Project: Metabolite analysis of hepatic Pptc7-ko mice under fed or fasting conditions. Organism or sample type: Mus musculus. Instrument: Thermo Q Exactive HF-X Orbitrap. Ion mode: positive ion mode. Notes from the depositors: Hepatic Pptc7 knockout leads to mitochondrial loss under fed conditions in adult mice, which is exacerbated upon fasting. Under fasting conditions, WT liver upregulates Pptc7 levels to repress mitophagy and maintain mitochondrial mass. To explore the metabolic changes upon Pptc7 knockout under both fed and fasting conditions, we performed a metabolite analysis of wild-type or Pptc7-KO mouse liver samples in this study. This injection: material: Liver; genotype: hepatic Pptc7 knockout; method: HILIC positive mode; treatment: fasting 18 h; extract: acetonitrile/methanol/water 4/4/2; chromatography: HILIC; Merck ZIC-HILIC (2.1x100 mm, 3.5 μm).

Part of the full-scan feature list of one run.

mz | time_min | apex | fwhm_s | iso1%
123.9965 | 24.62 | 1.1e6 | 3 | -
123.0558 | 24.62 | 6.3e5 | 2 | -
82.0045 | 24.62 | 5.0e5 | 6 | -
200.0930 | 24.62 | 3.8e5 | 4 | -
119.0606 | 24.62 | 3.0e5 | 10 | -
100.0398 | 24.63 | 1.9e6 | 21 | -
99.0558 | 24.66 | 3.4e6 | 5 | -
126.0939 | 24.70 | 6.9e5 | 48 | -
98.0480 | 24.71 | 3.5e6 | 17 | -
99.0558 | 24.71 | 3.0e6 | 11 | -
97.0766 | 24.71 | 1.1e6 | 3 | -
84.0562 | 24.72 | 1.2e6 | 6 | -
123.0554 | 24.72 | 7.1e5 | 3 | -
124.0621 | 24.72 | 3.0e5 | 17 | -
123.0556 | 24.78 | 6.1e5 | 5 | -
123.0077 | 24.79 | 3.7e5 | 6 | -
124.0145 | 24.79 | 3.2e5 | 5 | -
123.1682 | 24.87 | 1.9e6 | 5 | -
124.1770 | 24.87 | 1.4e6 | 5 | -
122.9897 | 24.87 | 1.4e6 | 4 | -
123.9963 | 24.87 | 1.1e6 | 4 | -
82.1015 | 24.87 | 6.1e5 | 5 | -
82.0045 | 24.87 | 4.6e5 | 3 | -
99.0558 | 24.88 | 2.9e6 | 3 | -
83.0610 | 24.89 | 1.9e6 | 7 | -
97.0766 | 24.89 | 4.7e5 | 8 | -
147.0664 | 24.89 | 2.9e5 | 6 | -
138.1025 | 24.90 | 6.5e5 | 6 | -
124.4264 | 24.90 | 3.4e5 | 5 | -
83.0609 | 24.94 | 1.3e6 | 5 | -
123.7494 | 24.94 | 2.9e5 | 5 | -
